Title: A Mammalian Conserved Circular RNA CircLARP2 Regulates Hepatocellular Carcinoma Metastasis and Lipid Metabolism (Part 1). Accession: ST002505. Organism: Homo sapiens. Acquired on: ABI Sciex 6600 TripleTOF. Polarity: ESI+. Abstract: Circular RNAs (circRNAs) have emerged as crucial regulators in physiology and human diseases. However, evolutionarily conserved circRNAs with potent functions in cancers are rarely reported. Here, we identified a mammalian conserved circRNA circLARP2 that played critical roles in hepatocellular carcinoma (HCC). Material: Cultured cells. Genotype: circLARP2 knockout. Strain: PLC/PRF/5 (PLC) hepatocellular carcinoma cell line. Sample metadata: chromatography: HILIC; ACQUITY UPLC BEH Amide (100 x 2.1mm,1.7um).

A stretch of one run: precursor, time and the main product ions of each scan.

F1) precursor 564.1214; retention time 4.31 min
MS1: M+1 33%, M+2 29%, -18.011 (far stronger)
191.9937 4
192.0248 4
192.0462 4
207.9756 13
208.0181 78
226.0137 13
226.0307 13
241.9980 100
283.0094 4
361.0318 4
361.0558 9
361.0905 9
377.0687 4
395.0250 4
395.0613 9
395.0892 4
411.0395 4
520.1923 4

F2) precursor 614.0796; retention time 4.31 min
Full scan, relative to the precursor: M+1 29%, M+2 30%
207.9715 8
207.9918 5
208.0100 20
241.9980 100
280.9965 5
411.0110 5
411.0338 8
445.0214 5

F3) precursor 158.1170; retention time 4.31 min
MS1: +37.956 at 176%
58.0678 25
67.0583 25
70.0660 50
72.0787 50
84.0858 25
98.0946 25
98.9692 25
102.0501 25
158.1156 100

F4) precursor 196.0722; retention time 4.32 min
196.0768 100

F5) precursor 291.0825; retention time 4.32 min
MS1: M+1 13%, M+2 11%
87.0979 100
94.9265 100
144.0123 100
201.1285 100

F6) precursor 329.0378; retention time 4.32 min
98.9817 100
176.0628 50

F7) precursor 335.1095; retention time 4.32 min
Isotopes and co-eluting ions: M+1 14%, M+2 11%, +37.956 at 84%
112.8938 100
138.9331 13
160.0351 13
204.0286 13

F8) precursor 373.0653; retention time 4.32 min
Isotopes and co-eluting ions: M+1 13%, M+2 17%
72.0834 100
86.0949 100
170.0826 100
241.9937 100

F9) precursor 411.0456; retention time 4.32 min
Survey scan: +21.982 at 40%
112.8893 6
112.8953 9
114.8943 9
184.0668 3
207.9796 12
208.0120 15
241.9937 100
283.0141 6
291.0656 3

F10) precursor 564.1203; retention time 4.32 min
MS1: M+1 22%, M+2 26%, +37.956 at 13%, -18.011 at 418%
114.8928 7
191.9956 7
192.0423 15
207.9675 15
208.0100 61
226.0264 30
241.9980 100
262.7617 7
283.0070 7
361.0345 7
361.0825 15
377.0496 7
395.0529 15
395.0809 22

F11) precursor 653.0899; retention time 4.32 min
207.9776 7
208.0161 13
241.9915 33
280.1397 7
281.0083 100
411.0708 7
450.0245 7
450.0453 7
450.0662 7
484.0310 7

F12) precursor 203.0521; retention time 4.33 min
100.0233 14
102.9536 14
130.0624 14
138.0501 14
144.0984 100
147.0775 14
158.0575 14

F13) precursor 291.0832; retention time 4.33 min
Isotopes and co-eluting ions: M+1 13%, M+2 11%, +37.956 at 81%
94.9266 100

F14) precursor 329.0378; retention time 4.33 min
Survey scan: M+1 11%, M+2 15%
98.9832 100

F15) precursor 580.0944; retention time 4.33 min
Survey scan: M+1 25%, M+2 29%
176.8694 7
178.8615 7
207.9717 14
207.9960 7
208.0123 49
242.0005 100
377.0500 7
411.0143 7

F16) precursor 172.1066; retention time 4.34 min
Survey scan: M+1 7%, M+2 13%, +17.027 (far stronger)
70.0625 100

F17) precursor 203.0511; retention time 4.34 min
70.0649 100
144.0967 68
144.1102 51

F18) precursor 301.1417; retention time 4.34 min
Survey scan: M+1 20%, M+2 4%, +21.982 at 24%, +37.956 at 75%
114.0330 33
124.0408 33
152.0369 33
170.0479 100

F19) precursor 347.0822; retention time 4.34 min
118.0732 33
118.0855 100
158.1034 33
172.1046 33
189.1268 33
189.1384 33

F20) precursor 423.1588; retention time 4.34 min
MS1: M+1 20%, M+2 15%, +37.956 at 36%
40.9609 100
243.0509 100
365.1477 100

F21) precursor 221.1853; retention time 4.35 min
60.0821 6
104.1090 100

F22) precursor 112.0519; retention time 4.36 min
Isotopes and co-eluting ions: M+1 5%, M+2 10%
43.0307 100
83.0519 100

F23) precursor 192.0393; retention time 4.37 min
45.0297 50
56.0470 50
74.0619 100
84.0383 50
102.0517 50

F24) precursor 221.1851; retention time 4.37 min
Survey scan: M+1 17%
60.0821 7
104.1047 100

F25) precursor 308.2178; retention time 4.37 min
60.0527 39
60.0582 13
70.0661 26
96.9651 13
112.0535 39
118.0886 100
119.0909 52
120.0867 39
130.0882 26
131.0886 13
132.0912 26
156.0448 74
172.1158 13
173.1090 13
174.1181 26
176.8770 26
189.1308 39
190.1293 26
191.1382 52

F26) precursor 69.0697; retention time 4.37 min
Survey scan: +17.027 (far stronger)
41.0401 100

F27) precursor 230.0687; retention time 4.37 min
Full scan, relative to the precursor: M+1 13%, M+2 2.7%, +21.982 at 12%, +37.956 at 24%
96.0553 25
98.9720 100
108.0147 25
112.0504 50
118.0824 25
156.0429 25

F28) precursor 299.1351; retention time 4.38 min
112.0474 22
118.0839 22
136.0530 11
138.0633 22
156.0464 55
182.0517 100

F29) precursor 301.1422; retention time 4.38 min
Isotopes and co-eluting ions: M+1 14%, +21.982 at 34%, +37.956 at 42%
56.9638 25
98.0933 25
124.0361 50
140.0352 25
152.0334 25
158.0398 50
170.0515 100
184.0575 50

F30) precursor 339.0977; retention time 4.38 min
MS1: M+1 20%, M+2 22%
112.8879 100
112.9014 100
114.8929 100
118.0778 100
158.9934 100

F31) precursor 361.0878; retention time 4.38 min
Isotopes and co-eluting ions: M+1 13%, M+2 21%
88.0158 20
98.9720 20
112.8939 20
116.0496 20
116.0602 20
118.0824 20
140.0634 100
156.0376 40
156.0464 40
170.0497 20
192.0386 60
208.0001 40
208.0163 100
230.0712 40
301.1416 40
301.1562 20

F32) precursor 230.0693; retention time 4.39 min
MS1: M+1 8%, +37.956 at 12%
54.9853 23
98.9762 100
108.0132 12
109.0248 12
118.0824 12
119.0878 12
124.0345 12
124.0439 12
142.0545 12

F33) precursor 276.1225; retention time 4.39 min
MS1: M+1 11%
40.9591 23
85.0292 15
114.0495 23
115.0451 8
115.0557 15
119.0878 15
145.0463 8
156.0376 15
157.0433 8
158.0363 100
159.0466 83

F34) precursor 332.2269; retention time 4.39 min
60.0559 33
70.0660 33
144.0967 100
182.0630 33
189.1287 100

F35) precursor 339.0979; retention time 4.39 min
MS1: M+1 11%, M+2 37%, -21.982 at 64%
40.9618 50
114.8884 100

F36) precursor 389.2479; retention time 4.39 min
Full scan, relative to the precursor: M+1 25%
70.0625 25
72.0823 25
86.0924 25
112.0846 75
157.0996 25
173.1237 25
183.1454 75
210.1559 75
211.1430 25
225.1634 75
225.1760 100
233.1551 50
242.2059 25
253.1635 50
272.1377 25
372.2032 25
372.2222 50

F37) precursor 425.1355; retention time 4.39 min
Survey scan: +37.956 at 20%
70.0648 5
91.0472 5
114.0345 10
114.8929 5
116.0754 10
118.0809 5
130.0448 5
148.0556 10
148.0761 5
156.0429 10
160.0405 100
172.0327 5
172.0493 5
176.0592 15
176.0723 15
200.0321 5
202.0285 10
202.0405 5
217.0688 46
220.0394 15
239.1170 5
292.0593 5
307.0964 5
317.1031 10
317.1181 5
335.1082 15
335.1288 15

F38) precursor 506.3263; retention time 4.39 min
118.0839 4
208.0061 4
372.2195 4
389.2513 100

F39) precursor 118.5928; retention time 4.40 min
58.0656 100
59.0722 26

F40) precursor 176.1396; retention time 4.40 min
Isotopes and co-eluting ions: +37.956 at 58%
58.0645 16
59.0722 20
118.0837 100

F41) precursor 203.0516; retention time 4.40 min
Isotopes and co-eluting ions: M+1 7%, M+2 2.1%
44.0477 50
58.0635 50
59.0744 50
86.0558 50
118.0853 100
118.0914 50
132.0425 100
144.1033 50
145.1036 50

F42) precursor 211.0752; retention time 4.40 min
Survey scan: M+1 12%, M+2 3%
108.0116 50
122.0252 100

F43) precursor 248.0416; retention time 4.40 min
69.0697 33
70.0647 67
71.0515 33
71.0705 33
86.0962 100
87.9682 100
94.9278 67
111.9670 33
113.0849 33
113.9803 33
118.0837 100
118.0944 67
119.0937 100
131.0979 100
159.9959 33

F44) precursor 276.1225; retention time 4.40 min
40.9590 25
40.9627 6
85.0252 19
112.0502 6
114.0493 65
115.0510 13
118.0822 6
156.0409 6
157.0395 6
157.0501 6
158.0378 100
159.0481 90

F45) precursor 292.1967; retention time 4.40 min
60.0504 15
70.0624 15
116.0676 15
118.0868 100
175.1167 75

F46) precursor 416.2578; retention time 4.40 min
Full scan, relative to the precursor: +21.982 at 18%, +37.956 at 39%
86.1001 6
111.0396 6
112.8893 6
114.8913 12
154.0706 6
239.1427 6
239.1709 6
267.1555 31
267.1670 6
268.1210 6
285.1693 100

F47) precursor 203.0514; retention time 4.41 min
44.0487 40
57.0581 40
58.0688 20
69.0662 60
86.0923 100
102.9520 20

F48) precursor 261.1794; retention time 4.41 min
112.8893 7
112.9027 14
118.0868 100
127.0969 7
144.0982 64

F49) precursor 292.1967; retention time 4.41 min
70.0683 19
116.0691 10
118.0837 100
130.0975 19
158.0890 10
175.1149 38

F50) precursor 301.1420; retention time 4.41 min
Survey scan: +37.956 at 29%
56.9679 34
122.0221 17
122.0314 34
124.0390 85
140.0450 34
152.0384 17
153.0154 34
153.0293 17
158.0431 17
170.0476 100
184.0553 51
184.0610 17

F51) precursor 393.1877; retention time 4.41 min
60.0537 14
112.8937 14
118.0914 41
130.0863 14
140.0516 14
152.0626 14
166.0709 55
172.1135 14
189.1400 27
241.0981 27
241.1177 55
242.1225 100
276.1858 14
393.1920 27
